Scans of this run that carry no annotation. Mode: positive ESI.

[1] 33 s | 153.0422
74.9766 4
85.9879 6
90.0665 5
110.0349 15
118.0889 6
121.0638 3
127.0016 7
130.9844 5
131.0695 7
134.9421 4
135.0058 5
136.0120 13
138.0097 6
145.0182 4
148.0243 5
153.0403 100

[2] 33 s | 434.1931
117.0993 11
145.0426 9
169.0997 30
173.0744 10
175.1159 10
180.0618 9
183.1133 9
193.0504 9
197.0714 11
197.8663 9
202.0753 19
202.1797 9
235.0581 10
236.0466 14
266.1086 15
304.0665 9
323.1558 20
337.0898 9
374.1795 10
375.0199 13
415.1617 9
434.1878 100

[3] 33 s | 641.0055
175.0269 49
267.0779 58
274.9482 47
276.0797 69
309.9552 64
350.1281 69
352.1288 47
361.1863 87
368.0114 62
371.1313 56
383.0620 53
393.9853 58
394.0129 100
394.0563 64
459.9312 51
486.4037 89
507.9918 49
534.6545 80
567.0209 62
584.0308 47
602.0314 76
607.0836 84

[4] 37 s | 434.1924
86.0588 5
97.0367 5
127.0842 5
150.0100 5
169.0988 13
198.1483 5
201.0689 15
211.1579 5
215.0874 6
235.0652 8
240.1694 5
267.1750 6
289.1763 5
304.1162 5
308.2108 5
309.0873 6
323.1693 7
357.0575 5
374.1707 8
386.1806 6
392.1782 10
434.1891 100

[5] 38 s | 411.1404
91.0455 11
138.0579 9
138.9871 9
143.0906 10
167.0846 11
187.1030 12
190.0534 9
199.1053 8
278.0782 9
297.0694 9
304.9548 12
307.0605 11
319.0803 9
321.1077 12
321.1590 9
386.0094 9
393.1198 16
394.1279 9
395.1384 9
409.1303 9
409.1806 10
411.1359 100

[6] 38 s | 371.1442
97.0277 8
116.0692 35
117.0748 9
162.0546 8
165.0766 7
180.0607 7
192.0649 21
210.0727 7
220.0651 8
227.1021 100
228.1031 8
239.1035 21
242.0990 12
323.1228 35
324.1272 17
335.1268 44
336.1288 7
337.1268 7
349.0016 8
353.1414 38
354.1417 9
371.1444 20

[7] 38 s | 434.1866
112.0868 5
127.0880 12
140.1271 4
142.0766 5
169.0926 11
171.1132 4
205.1001 5
223.1583 4
230.1315 7
234.0861 7
237.0370 5
283.1148 4
290.1670 6
312.9977 4
321.9428 4
322.1488 5
374.1760 5
388.0400 5
390.1132 4
392.1728 15
414.0886 4
434.1897 100

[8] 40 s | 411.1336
115.9606 6
156.0658 6
174.1748 10
202.0158 6
211.0247 7
217.1056 10
235.1352 7
247.0262 6
256.9816 7
272.1268 7
301.3402 11
305.1084 10
316.8882 6
321.1061 15
325.9981 6
343.2376 7
359.0996 8
386.8611 6
393.1222 18
395.1132 6
401.1134 7
411.1354 100

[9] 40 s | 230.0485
84.9604 26
86.0959 35
127.9729 27
129.1026 18
138.0124 20
145.1296 31
160.0398 26
163.0884 25
170.0295 28
184.0377 26
184.0742 39
187.9961 29
202.0912 17
216.0419 32
230.0498 100

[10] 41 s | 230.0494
100.9907 23
114.0661 36
125.0180 25
128.1056 38
129.0665 31
130.0731 30
131.0068 40
154.9268 32
160.9343 31
167.0811 23
172.1294 23
182.9897 28
184.0488 73
186.9510 23
188.1008 26
189.1300 37
200.1009 34
201.0040 24
208.9573 39
218.0512 50
221.0955 35
230.0472 100

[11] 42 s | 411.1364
120.0768 8
125.0571 10
134.0656 7
158.9246 9
185.9610 10
202.0616 10
217.0728 8
245.0681 8
256.9616 8
262.9445 14
296.0850 12
305.0878 8
307.1407 8
314.0802 8
320.0986 9
321.1037 29
324.1530 11
343.0683 8
393.8428 10
394.1282 8
409.2175 13
411.1382 100

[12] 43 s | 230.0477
86.0092 18
125.0463 10
126.0573 22
131.0663 21
148.9655 14
165.9937 14
175.0334 11
177.9585 11
182.0865 13
183.0785 12
184.0429 35
184.0677 14
185.0988 11
189.0478 12
194.0822 21
197.1001 20
205.0103 12
206.9336 12
211.0642 19
212.1149 17
214.0431 13
230.0458 100

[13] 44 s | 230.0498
87.0425 65
129.0666 41
134.0218 44
150.9362 37
162.1069 41
167.0712 61
168.1115 48
168.1364 31
183.1451 61
184.0436 100
185.0618 41
189.9577 50
211.0507 44
214.0562 70
214.1155 48

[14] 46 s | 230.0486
98.0234 17
114.0767 24
116.0726 21
120.9784 14
152.0354 21
184.0397 72
186.0269 24
187.0337 20
188.9241 18
212.0573 18
222.2322 26
230.0502 100

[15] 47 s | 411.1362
90.9781 8
92.1154 8
102.0589 11
150.0468 8
191.9963 8
226.1019 9
227.1146 9
249.0875 16
290.0394 8
296.0740 8
298.8799 8
299.0949 7
310.0009 8
321.1069 10
335.2761 8
341.2409 9
342.2389 15
375.1078 9
388.0272 7
393.1067 16
409.3424 8
411.1334 100

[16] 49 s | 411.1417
167.9960 41
190.0714 33
198.1960 43
203.1115 37
226.0514 51
234.0382 33
249.0856 62
252.0479 33
261.7591 46
266.9875 36
276.8380 37
284.0477 35
305.1586 47
310.1556 33
327.2928 43
341.2319 54
350.8230 33
356.1474 44
369.9546 33
393.0846 37
393.1354 100
409.1339 33

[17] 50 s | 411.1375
153.0628 9
165.0512 6
180.0188 7
196.0396 7
214.0837 13
231.0648 5
264.0391 5
270.0138 6
272.0572 6
313.0773 5
318.9046 7
321.1020 13
333.1237 5
353.8940 6
365.1687 7
370.1013 6
391.1583 7
393.1402 12
393.2011 5
409.1669 6
409.2820 6
411.1380 100

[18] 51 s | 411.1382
129.0616 7
140.0694 7
177.0193 5
204.1463 5
205.0283 5
212.0622 5
227.1056 5
237.0702 6
252.1089 5
280.0703 8
296.0330 5
303.0750 5
305.1323 5
314.0891 10
321.1161 10
323.1821 5
374.0898 5
389.0551 7
394.1290 5
395.1518 5
396.1489 7
411.1397 100

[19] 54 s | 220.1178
85.0606 8
86.0959 9
90.0563 10
98.0253 9
109.0507 8
110.0622 10
118.0675 8
132.1008 21
133.0263 13
140.0195 12
152.0874 7
173.1276 21
174.1159 8
176.0930 9
184.0902 12
184.1086 9
188.1274 7
200.0743 6
202.1107 8
214.9114 9
217.0597 10
220.1208 100

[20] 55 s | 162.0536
117.0743 8
119.0450 7
134.0608 8
144.0442 33
145.0497 6
162.0559 100

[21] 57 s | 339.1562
98.0620 7
100.0522 12
140.0683 6
160.0753 33
177.1018 22
180.0870 6
186.0750 8
187.0839 8
220.0947 11
220.1220 7
238.1121 9
248.1276 9
258.1379 10
292.0652 8
293.1540 7
316.7144 8
321.1310 9
321.8888 10
323.2462 12
337.1009 7
337.2380 8
339.1610 100

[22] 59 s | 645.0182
255.9301 32
268.9977 30
274.1143 20
277.1604 25
311.0109 23
328.9530 28
339.9520 30
343.2091 32
346.9364 22
417.1158 32
457.1610 21
474.0350 19
497.0856 24
522.0486 23
529.0410 26
545.9547 18
563.2278 28
621.9644 24
640.4104 18
642.0225 61
642.9962 29
645.0147 100

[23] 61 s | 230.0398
84.9618 6
98.9744 6
99.0067 7
119.9437 8
152.9804 5
165.1256 6
169.1420 6
176.9893 9
182.9495 5
183.1602 9
184.9590 4
186.0278 5
188.0521 9
188.8482 5
193.0931 5
207.0181 11
212.9745 6
217.2084 11
217.9887 6
218.0139 8
218.9747 5
230.0429 100

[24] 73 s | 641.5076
217.0720 30
224.1240 44
257.0784 38
275.1212 29
300.9625 27
333.2316 39
366.9428 41
395.9648 34
412.9353 35
421.1149 46
437.9368 40
449.9896 36
459.7531 36
469.9472 38
470.5771 38
526.9077 27
563.1569 27
576.9906 45
602.0319 51
612.5422 34
622.0417 43
641.5160 100

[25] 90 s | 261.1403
86.0966 90
121.0593 71
132.0986 49
146.0373 80
154.0961 85
189.1268 68
197.1744 95
198.0807 100
213.0680 63
216.0796 41
225.9073 41
241.8987 61
243.1708 51
250.9363 73
259.1048 46

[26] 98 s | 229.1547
86.0968 64
93.0735 9
106.9342 8
112.9938 9
116.0466 7
116.0692 61
117.0732 9
157.0248 6
164.0628 6
165.0502 5
178.9746 6
186.9573 8
204.1002 6
210.0904 9
212.0806 11
216.0803 7
221.0100 8
224.0015 7
229.1532 100

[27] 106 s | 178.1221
96.9629 6
119.0471 18
122.0584 8
123.8503 5
131.0005 7
154.0626 11
174.0712 7
178.1210 100

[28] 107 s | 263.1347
95.0574 4
116.0603 4
121.1027 2
134.0941 3
142.0884 2
147.0658 3
154.0754 3
162.0963 3
172.1093 4
205.0032 3
239.8122 2
239.9839 4
241.1496 4
242.9810 3
245.0128 2
245.1315 4
260.9521 3
261.1320 100
263.1346 40

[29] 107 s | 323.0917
101.0717 8
118.0635 7
145.0167 12
147.0930 8
160.0752 11
162.1161 7
163.0265 18
189.0318 6
204.0989 7
206.0971 6
207.0548 27
213.0226 6
214.1099 7
233.0724 24
251.0811 10
269.2927 7
277.0956 100
278.0993 13
279.0909 6
287.9373 7
290.2013 6
313.0975 7

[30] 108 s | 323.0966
139.0519 12
145.0217 17
153.0024 14
166.0895 26
177.1046 11
184.0767 12
189.0428 19
192.9951 12
207.0441 14
211.1408 9
218.8974 10
233.0724 41
234.0729 12
251.0804 60
277.0965 100
278.0995 15
295.1048 10
299.0895 14
313.1147 15
320.9377 9
321.0850 13
323.0975 17

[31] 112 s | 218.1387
84.9583 10
86.9626 9
116.0726 9
119.0846 9
123.0616 8
134.9536 9
141.0042 8
144.0841 11
154.1157 26
171.0814 9
172.1311 72
173.1348 9
174.0417 11
181.0848 8
182.0564 12
183.0549 11
193.0210 11
200.1154 8
200.1331 11
204.0550 9
206.0538 8
218.1412 100

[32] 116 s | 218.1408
111.9687 46
116.0664 50
120.0524 57
131.9744 54
154.1223 100
160.9474 54
170.0578 45
172.1296 89
196.0498 46
200.1235 32
201.0838 39
211.0615 54

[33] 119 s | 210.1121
84.0812 5
96.0439 13
103.0791 6
110.0579 3
145.9252 3
156.0820 5
157.0792 5
163.0561 8
165.0891 4
166.1033 7
168.9585 6
182.0844 4
191.0771 7
210.1112 100

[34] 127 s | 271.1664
81.0712 7
86.0949 7
98.0370 6
98.0918 7
112.0734 6
122.0284 6
123.0467 7
153.0533 8
169.0021 7
171.1131 6
194.0524 7
197.0939 6
209.0131 11
209.0574 5
211.9783 8
214.0872 6
217.0378 6
227.0994 7
249.1175 9
264.1561 9
269.1392 7
271.1644 100

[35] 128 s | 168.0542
84.0696 3
84.9599 12
115.0094 6
117.0377 8
125.9838 11
126.0424 11
136.0547 4
139.0499 13
143.9971 8
148.0551 10
150.9562 4
151.0943 5
155.0401 5
161.0333 3
162.0070 3
163.0247 3
168.0543 100

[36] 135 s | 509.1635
165.0396 8
182.0764 7
191.0957 7
243.8630 7
281.0858 8
283.1086 7
284.1297 7
287.0680 7
287.1108 8
287.9253 10
343.0505 8
355.1263 7
358.9037 8
367.0970 8
392.2020 7
426.0620 9
463.1455 8
476.1608 8
478.1584 7
490.1924 7
507.2170 7
509.1659 100

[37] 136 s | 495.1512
166.0654 7
173.0059 7
255.0257 6
268.1620 6
309.2401 6
313.1729 6
330.1481 6
356.1401 6
357.1165 6
375.1943 15
376.2137 7
381.1977 6
394.1706 10
410.1911 8
418.1079 5
453.0619 6
467.7639 5
468.1501 6
476.1439 7
478.2135 5
493.1966 9
495.1505 100

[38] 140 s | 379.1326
98.0621 4
115.0742 3
136.0751 4
140.0797 3
183.0766 3
189.0445 4
198.0570 3
231.1123 3
233.0848 3
234.0742 3
247.0858 7
251.0855 4
251.1089 3
268.0312 4
277.1054 5
304.1307 4
313.1691 3
319.1372 12
320.1305 4
321.1389 4
377.1425 100
379.1339 51

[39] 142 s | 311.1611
82.0673 5
98.0586 7
107.0539 9
110.0758 5
116.0699 7
133.0464 5
133.0853 5
142.0490 6
144.0636 6
162.0779 5
177.0555 6
182.1320 6
188.0534 5
189.1054 5
209.1291 12
211.1089 11
236.0892 5
253.1137 6
293.1455 8
309.1367 6
309.1793 42
311.1615 100

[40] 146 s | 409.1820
231.0875 2
275.1089 2
350.1839 3
407.1162 2
407.1889 100
409.1839 78

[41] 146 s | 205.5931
89.0586 5
119.0027 5
124.9925 3
126.0461 9
139.0518 24
145.0169 39
148.0593 5
152.0602 6
156.0099 3
160.0569 4
161.0652 58
163.0260 8
164.0016 4
183.0381 5
183.0778 100
184.0770 5
187.0280 4
189.0449 18

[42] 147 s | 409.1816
349.1846 7
407.1888 100
409.1848 32

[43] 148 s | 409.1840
349.1827 11
350.1891 3
407.1889 100
409.1876 9

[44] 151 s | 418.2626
87.0437 49
103.0407 100
131.0777 27
133.0875 23
163.0975 38
172.0676 32
175.0993 25
189.0622 22
235.1133 43
271.1644 32
275.0443 25
318.1133 30
323.1510 24
339.2023 22
351.2097 27
353.1830 83
361.1551 30
363.1848 46
399.1880 70
416.2074 45
416.2390 30
418.2610 46

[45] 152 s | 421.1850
107.0457 5
149.0251 4
185.1668 4
197.0915 4
205.0275 4
215.0960 5
268.0954 4
271.0831 4
280.0772 4
282.0693 5
306.1390 4
330.1187 4
341.1796 4
363.1544 9
381.1216 4
392.0386 4
403.1754 12
404.1235 5
404.1807 6
405.1771 4
419.2379 5
421.1807 100

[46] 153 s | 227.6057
89.0608 5
97.0415 3
100.9908 5
137.0115 3
137.8537 6
137.9650 3
139.0516 13
145.0175 42
161.0121 5
161.0656 35
162.0634 3
163.0278 28
174.0733 16
181.0368 6
183.0771 27
189.0434 33
196.0903 3
205.0547 3
205.0924 100
207.0547 26
209.0996 3
226.0987 3

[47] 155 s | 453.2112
393.2110 11
394.2137 3
451.2154 100
453.2121 17

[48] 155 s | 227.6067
89.0630 10
100.9908 14
117.0383 6
138.0452 5
139.0528 8
145.0179 27
146.0208 12
148.0549 8
149.0711 6
152.1082 12
161.0638 37
163.0256 10
163.1105 17
166.0883 8
180.1032 28
181.0381 8
183.0795 79
189.0435 26
192.1098 8
195.0504 6
205.0920 100
207.0550 23

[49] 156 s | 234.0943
108.0332 6
109.9462 8
124.0259 8
133.0622 7
139.0480 18
143.0050 6
147.0441 6
151.0793 7
152.0583 21
154.0607 6
160.0450 12
161.0649 13
168.0557 14
177.0606 7
181.0358 11
181.0580 7
183.0759 27
193.0403 9
196.0914 9
207.0513 12
230.9527 6
234.0955 100

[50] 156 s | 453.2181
393.2098 13
394.2142 2
451.2145 100
453.2158 10

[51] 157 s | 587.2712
137.0706 4
148.0757 4
225.0906 4
248.9826 4
253.0900 4
273.0573 4
274.1099 4
276.1714 4
292.1075 4
303.1754 4
311.1779 5
331.1672 6
366.1765 4
384.1790 6
466.0985 4
495.2265 6
521.2584 4
558.0224 9
569.2539 22
570.2689 10
585.3348 6
587.2693 100

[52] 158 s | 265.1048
79.0216 5
84.0424 5
121.1019 5
129.1023 12
138.0628 5
143.0894 5
147.1188 7
153.1041 8
154.9382 5
172.0886 8
175.0452 4
180.0026 4
186.1144 5
222.1133 7
225.0911 5
233.1308 7
236.1390 6
237.0887 4
239.1515 6
256.0417 6
265.1045 100

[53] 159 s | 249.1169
89.0611 1
107.0507 1
145.0183 5
147.0229 1
161.0653 3
163.0251 1
174.0761 1
181.0396 1
183.0777 6
184.0760 1
187.0302 1
189.0430 5
190.0456 1
196.0904 1
205.0917 6
207.0541 6
213.1490 1
227.0591 1
227.1052 11
233.0696 8
242.0918 1
249.1180 100

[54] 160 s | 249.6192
89.0629 7
119.0004 5
139.0528 13
145.0159 24
161.0653 27
163.0281 26
174.0721 5
175.0569 5
183.0783 24
189.0443 40
196.0850 11
205.0422 6
205.0915 36
207.0538 47
211.0475 4
215.0569 7
218.1001 7
227.1050 100
228.1067 5
229.1075 6
233.0700 40
234.0714 6

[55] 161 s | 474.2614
87.0441 2
89.0601 41
103.0390 2
133.0859 43
134.0894 3
177.1123 19
221.1391 7
265.1646 4
415.2530 3
459.2804 100
460.2844 15

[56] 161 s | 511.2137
78.0720 7
145.0183 6
189.0388 8
189.1052 6
218.0768 6
221.0789 10
234.0799 8
235.0205 7
235.1058 7
251.0869 7
269.1188 6
270.1161 5
272.1219 5
337.0912 6
363.1014 7
426.0124 6
439.4842 6
451.2129 14
467.1784 7
508.1784 7
509.2186 100
511.2153 77

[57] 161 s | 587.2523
150.0901 34
166.0957 88
173.0603 49
225.0877 85
288.9104 36
297.1114 44
331.6512 36
338.1733 66
368.1775 38
384.1796 50
415.2803 45
433.2234 38
455.9841 41
459.2873 40
479.2326 44
497.2245 40
520.2031 38
541.2602 51
558.0225 100
569.2574 87
571.4095 48
585.2556 64

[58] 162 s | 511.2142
121.1043 5
136.9313 4
199.7646 4
202.9982 4
207.0547 4
210.2235 4
226.1304 4
233.0678 4
235.0800 5
268.1024 4
276.7954 6
281.1576 6
285.1205 4
289.0677 5
319.1528 4
339.6932 4
341.1056 4
409.1719 4
451.2134 12
453.1982 5
480.2432 4
509.2189 100

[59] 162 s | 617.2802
227.9248 34
229.9203 38
243.9417 41
245.9363 94
247.9340 30
267.9389 42
269.9380 52
274.9312 31
285.9519 32
287.9462 38
289.9425 38
291.9387 35
331.9537 47
351.9590 29
393.9685 51
413.9774 49
455.9889 40
475.9956 50
477.9880 48
540.0039 100
558.0168 48
617.2744 62

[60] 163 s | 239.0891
82.0740 6
88.0365 7
89.0590 12
137.0559 7
146.0979 7
151.0858 8
156.9928 7
159.0787 10
185.0186 9
188.9716 7
195.1190 7
205.0734 12
208.0682 8
211.1864 11
217.0753 8
220.0955 7
221.1003 8
221.1517 6
228.9461 12
239.0876 100

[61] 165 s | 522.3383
87.0446 3
89.0601 52
90.0635 2
131.0711 2
133.0862 51
134.0898 4
177.1122 22
178.1161 2
221.1387 7
265.1649 5
309.1915 4
353.2169 2
415.2548 3
459.2814 3
503.3064 100
504.3098 24
505.3123 6
520.3333 89
522.3391 4

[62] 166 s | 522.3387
87.0442 3
89.0601 47
90.0640 2
133.0859 50
134.0904 3
177.1125 24
178.1162 2
221.1385 7
265.1652 5
309.1919 4
415.2542 2
459.2811 3
503.3067 100
504.3097 24
505.3127 6
520.3333 88
522.3375 5

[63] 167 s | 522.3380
87.0448 4
89.0600 51
90.0631 3
133.0858 49
134.0897 3
177.1121 20
178.1160 3
221.1386 8
265.1645 4
309.1914 4
415.2510 3
459.2776 3
503.3065 100
504.3093 23
505.3109 5
520.3319 92
522.3405 6

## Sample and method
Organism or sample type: Homo sapiens
Mass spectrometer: maXis impact HD
Method: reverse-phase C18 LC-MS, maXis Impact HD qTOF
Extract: 90% ethanol-water
Material: stool (fecal swab)
Dataset: American Gut Phase 1 - Metabolomics
Keywords: human, stool, fecal, metabolome
